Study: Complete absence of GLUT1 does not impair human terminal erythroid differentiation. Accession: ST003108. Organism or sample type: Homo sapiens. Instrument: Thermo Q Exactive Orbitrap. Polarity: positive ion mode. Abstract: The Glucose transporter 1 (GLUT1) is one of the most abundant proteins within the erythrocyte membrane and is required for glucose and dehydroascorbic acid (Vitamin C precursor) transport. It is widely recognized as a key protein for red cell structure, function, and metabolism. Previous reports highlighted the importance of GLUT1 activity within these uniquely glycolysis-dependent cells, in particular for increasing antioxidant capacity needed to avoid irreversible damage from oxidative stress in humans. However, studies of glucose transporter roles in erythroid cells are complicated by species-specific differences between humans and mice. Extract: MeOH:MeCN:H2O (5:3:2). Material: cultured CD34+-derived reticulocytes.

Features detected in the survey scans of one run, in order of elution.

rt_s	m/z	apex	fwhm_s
179	303.289	1.8e4	2
179	663.453	1.7e4	10
179	685.434	1.5e4	9
179	142.111	1.2e4	59
179	465.127	7.0e3	12
179	171.099	5.9e3	4
179	298.081	5.6e3	3
179	68.994	5.2e3	3
179	766.537	1.6e5	29
179	655.780	2.8e4	2
179	423.346	2.2e4	4
179	520.355	2.0e4	7
179	609.496	2.0e4	4
179	190.902	1.8e4	34
179	680.479	1.7e4	10
179	632.572	1.1e4	3
179	149.082	1.0e4	8
179	135.079	7.6e3	4
179	267.156	6.8e3	9
179	242.847	6.5e3	2
179	167.055	5.4e3	9
179	239.149	5.3e3	6
180	587.514	3.6e4	3
180	357.147	1.6e4	12
180	642.757	7.8e3	2
180	116.144	2.6e4	17
180	641.105	2.0e4	3
180	171.138	6.9e3	7
181	383.330	8.3e4	4
181	593.417	4.6e4	4
181	328.320	4.1e4	3
181	350.303	2.1e4	2
181	571.435	1.9e4	4
181	626.430	1.8e4	3
181	384.347	1.5e4	3
181	616.493	9.9e3	3
181	760.487	7.0e3	4
181	615.400	5.7e3	2
181	165.991	5.2e3	7
181	81.045	1.7e5	3
181	406.328	2.1e4	4
181	338.341	1.8e4	4
181	612.088	1.4e4	2
181	177.113	7.9e3	7
181	225.196	5.2e3	6
182	409.331	8.2e4	3
182	431.313	5.0e4	3
182	479.262	4.3e4	3
182	955.589	2.6e4	3
182	123.079	2.2e4	3
182	580.360	1.8e4	4
182	695.653	6.6e3	4
182	231.143	6.4e3	8
182	397.324	6.0e3	4
182	283.263	5.5e3	5
182	395.315	4.9e4	3
182	417.297	3.6e4	2
182	602.343	1.1e4	4
182	570.457	6.9e3	43
182	117.103	5.8e3	4
182	147.977	5.0e3	4
183	557.094	5.7e4	5
183	249.185	3.8e4	3
183	356.279	2.5e4	2
183	582.738	1.3e4	2
183	503.107	1.3e4	5
183	403.357	1.1e4	4
183	188.092	8.8e3	8
183	147.064	5.3e3	4
183	564.196	5.0e4	5
183	541.120	4.5e4	5
183	281.051	4.3e4	7
183	385.346	4.1e4	4
183	322.077	2.5e4	8
183	519.139	2.1e4	5
183	415.036	1.7e4	6
183	299.061	1.2e4	7
183	73.047	5.9e3	2
183	293.174	5.5e3	6
184	425.338	9.0e4	4
184	583.342	2.4e4	3
184	415.356	9.5e3	3
185	455.349	2.7e4	4
185	110.522	1.6e4	5
185	353.229	9.1e3	8
185	519.365	8.8e3	2
185	753.588	5.5e3	5
187	371.101	1.7e5	3
187	223.063	1.4e5	3
187	633.149	8.9e4	2
187	656.225	6.6e4	2
187	355.069	6.2e4	3
187	445.119	5.1e4	3
187	463.377	2.5e4	3
187	248.059	2.3e4	3
187	611.166	2.2e4	2
187	224.062	1.7e4	3
187	844.615	1.6e4	4
187	593.156	1.5e4	2
187	225.060	1.5e4	2
187	497.279	1.4e4	15
187	796.580	1.3e4	4
187	744.545	1.1e4	32
187	241.074	1.0e4	2
187	497.381	1.0e4	6
187	830.551	9.4e3	10
187	822.557	8.8e3	8
187	419.240	8.3e3	6
187	670.610	8.1e3	8
187	775.638	6.8e3	7
187	807.633	6.8e3	6
187	267.058	6.6e3	10
187	672.456	6.5e3	2
187	283.054	6.3e3	6
187	882.490	5.9e3	10
187	615.495	5.8e3	4
187	814.688	5.7e3	9
187	98.985	5.6e3	8
187	295.090	5.3e3	5
187	369.351	2.2e5	6
187	808.581	1.4e5	5
187	503.370	1.4e5	3
187	756.550	9.4e4	5
187	768.586	7.6e4	5
187	641.478	7.1e4	7
187	809.665	5.1e4	7
187	665.568	5.0e4	5
187	812.541	4.7e4	9
187	818.602	4.6e4	5
187	838.556	3.9e4	9
187	832.582	3.9e4	6
187	907.771	3.1e4	8
187	816.584	3.1e4	7
187	834.597	3.0e4	5
187	840.569	2.3e4	8
187	723.540	2.3e4	6
187	794.532	2.2e4	7
187	820.618	2.1e4	6
187	792.586	2.0e4	4
187	492.323	1.7e4	10
187	881.756	1.6e4	8
187	858.581	1.6e4	9
187	644.425	1.5e4	5
187	601.486	1.4e4	10
187	475.297	1.3e4	10
187	744.588	1.3e4	3
187	622.443	1.2e4	7
187	766.570	1.2e4	6
187	619.527	1.2e4	6
187	459.344	1.1e4	2
187	742.571	1.0e4	5
187	591.495	1.0e4	6
187	647.557	9.5e3	7
187	835.662	9.5e3	5
187	737.569	8.5e3	5
187	824.647	7.8e3	9
187	855.740	7.8e3	6
187	794.565	7.7e3	7
187	856.567	7.6e3	6
187	643.525	7.5e3	7
187	866.586	7.5e3	8
187	799.540	7.2e3	6
187	689.531	7.1e3	11
187	838.629	6.7e3	17
187	687.568	6.7e3	5
187	799.637	6.6e3	8
187	574.517	6.5e3	3
187	787.575	6.1e3	5
187	764.555	6.0e3	4
187	617.387	5.8e3	3
187	828.548	5.5e3	4
187	898.576	5.5e3	6
187	854.550	5.4e3	5
187	676.546	5.1e3	9
188	586.516	1.4e5	5
188	140.068	1.1e5	10
188	971.584	2.9e4	3
188	790.563	2.3e4	8
188	339.287	1.9e4	2
188	820.546	1.7e4	6
188	796.542	1.4e4	8
188	966.629	1.2e4	2
188	717.635	1.2e4	14
188	602.489	1.0e4	8
188	781.554	1.0e4	7
188	852.532	8.6e3	9
188	807.570	7.3e3	3
188	905.580	7.2e3	7
188	786.654	6.3e3	3
188	563.407	6.3e3	3
188	790.619	5.7e3	5
188	429.318	5.2e3	29
188	829.723	5.1e3	4
188	270.279	1.4e4	2
188	392.336	5.6e3	4
189	441.333	1.0e5	4
189	419.351	2.1e4	3
189	635.464	2.3e4	7
189	457.328	1.3e4	3
189	457.308	5.4e3	2
190	298.310	2.6e4	3
190	254.140	5.1e3	4
190	293.174	4.9e3	6
190	381.297	1.6e5	2
190	365.302	1.5e4	2
191	256.263	2.0e4	3
191	564.534	1.4e4	9
191	422.383	1.2e4	4
191	718.639	6.1e3	8
191	704.211	5.8e3	21
191	749.528	5.5e3	8
191	225.196	5.4e3	21
191	178.159	4.9e3	3
191	512.415	9.2e3	61
191	229.136	8.0e3	56
191	186.981	5.3e3	8
192	385.346	1.4e4	2
192	695.653	6.7e3	28
192	172.152	6.4e3	34
192	684.576	6.1e3	5
192	630.508	5.8e3	5
192	344.059	5.5e3	16
193	520.355	1.4e4	8
193	368.339	5.0e3	3
193	131.930	4.9e3	4
193	383.330	2.7e4	6
193	955.589	1.8e4	3
193	950.634	1.6e4	2
193	726.533	1.1e4	21
193	147.977	7.1e3	31
193	102.075	6.6e3	19
193	582.206	6.3e3	10
193	377.326	5.2e3	6
194	371.162	2.1e4	11
194	603.509	1.4e4	6
194	421.378	1.4e4	8
194	736.576	7.2e3	34
194	851.556	6.7e3	9
194	184.144	6.3e3	32
194	269.074	5.2e3	8
194	113.116	5.1e3	10
194	559.131	4.9e3	8
194	769.494	8.7e3	13
194	611.184	5.6e3	15
194	198.862	5.6e3	7
194	842.443	4.9e3	3
195	746.508	4.9e4	30
195	725.529	4.8e4	27
195	284.294	3.9e4	4
195	718.528	1.0e4	16
195	431.351	6.8e3	5
195	597.459	5.7e3	2
195	294.939	5.6e3	4
195	799.637	5.5e3	5
195	213.146	5.1e3	6
195	790.621	5.6e3	10
195	903.818	5.3e3	10
196	768.491	2.1e4	26
196	532.470	1.8e4	5
196	510.488	1.5e4	5
196	407.363	1.1e4	2
196	215.089	6.1e3	32
196	157.083	5.3e3	12
196	139.123	5.1e3	17
196	310.310	8.5e4	3
196	738.504	3.8e4	39
196	482.324	3.5e4	10
196	717.525	3.2e4	30
196	504.305	2.1e4	9
196	804.262	1.3e4	4
196	805.263	1.1e4	3
196	526.287	7.5e3	6
196	492.477	7.5e3	4
196	461.371	7.2e3	8
196	770.506	6.3e3	13
196	782.187	6.1e3	3
196	439.318	6.1e3	2
196	457.349	5.4e3	7
196	254.140	5.4e3	4
196	483.408	5.3e3	16
197	160.074	1.1e4	20
197	141.085	9.5e3	5
197	117.103	6.0e3	21
197	179.064	5.8e3	21
197	218.103	5.6e3	6
197	196.865	5.1e3	6
197	758.221	4.9e3	10
197	776.231	6.5e4	4
197	781.186	7.3e3	3
198	256.263	6.8e4	3
198	743.541	2.9e4	31
198	270.977	6.3e3	7
198	267.156	6.3e3	35
198	248.059	5.3e3	4
198	724.526	9.0e4	28
198	716.521	7.1e4	30
198	747.512	2.3e4	18
198	212.136	6.9e3	36
198	429.372	6.9e3	11
198	809.652	6.9e3	26
198	224.988	4.9e3	4
199	367.335	2.5e4	4
199	595.433	8.7e3	4
199	483.327	8.5e3	12
199	564.365	7.8e3	5
199	782.602	5.8e3	8
199	304.300	5.6e3	19
199	163.098	1.0e5	4
199	177.077	5.9e3	4
199	225.134	5.4e3	13
199	240.232	5.3e3	14
199	157.079	5.1e3	26
199	780.588	5.0e3	8
200	399.308	5.9e3	26
200	540.446	6.0e3	22
200	439.318	4.9e3	3
201	169.145	9.4e3	7
201	130.098	5.2e3	6
201	85.077	2.3e5	10
201	97.077	5.1e4	4
201	153.113	3.8e4	7
201	70.066	3.4e4	10
201	99.092	2.4e4	14
201	84.064	1.6e4	6
201	563.227	6.6e3	8
202	336.325	4.1e4	3
202	971.584	8.2e3	2
202	94.053	6.8e3	4
203	86.080	1.2e4	13
203	82.066	8.1e3	12
203	167.118	5.4e3	18
203	153.139	5.0e3	11
204	284.294	1.9e4	3
206	851.556	5.0e3	6
206	955.589	3.0e4	3
206	950.634	2.2e4	3
206	158.081	5.0e3	14
206	276.157	5.0e3	5
207	354.318	6.8e3	14
207	72.045	1.9e4	17
207	76.040	1.4e4	7
207	742.569	1.2e4	4
207	323.159	5.1e3	5
207	284.910	4.9e3	5
208	254.157	1.6e4	51
208	421.378	1.5e4	3
208	409.331	1.5e4	3
208	385.346	9.2e3	4
208	298.310	8.4e3	4
208	463.377	7.2e3	3
208	734.472	7.0e3	9
208	776.556	6.5e3	27
208	578.381	1.7e4	7
208	698.541	1.4e4	3
208	712.490	1.1e4	17
208	600.363	8.1e3	7
208	430.913	6.0e3	6
208	439.382	5.5e3	22
208	151.131	5.3e3	9
208	833.585	5.0e3	6
209	115.087	7.6e3	13
209	171.138	5.4e3	22
210	96.069	2.1e4	7
210	654.514	1.4e4	2
210	752.550	8.3e3	31
210	475.297	6.8e3	3
210	306.819	5.4e3	7
210	780.588	5.3e3	7
210	140.082	1.5e5	4
210	98.072	1.0e5	4
210	87.092	8.5e4	4
210	95.061	4.8e4	8
210	110.072	4.2e4	4
210	96.056	4.0e4	3
210	558.485	3.2e4	5
210	120.056	2.9e4	5
210	536.503	2.5e4	5
210	107.061	2.4e4	5
210	312.326	1.4e4	3
210	100.040	1.4e4	8
210	114.103	1.2e4	10
210	117.066	1.2e4	20
210	108.056	1.2e4	8
210	112.063	1.1e4	7
210	75.056	1.1e4	13
210	79.030	1.1e4	13
210	74.048	1.0e4	6
210	84.045	9.6e3	13
210	94.053	9.5e3	7
210	73.072	8.8e3	12
210	518.493	8.8e3	6
210	200.093	7.3e3	12
210	202.109	7.2e3	17
210	129.066	7.2e3	12
210	97.040	7.1e3	16
210	128.107	6.0e3	33
210	355.281	5.3e3	24
211	179.093	1.3e5	4
211	111.092	8.2e4	4
211	126.103	7.7e4	4
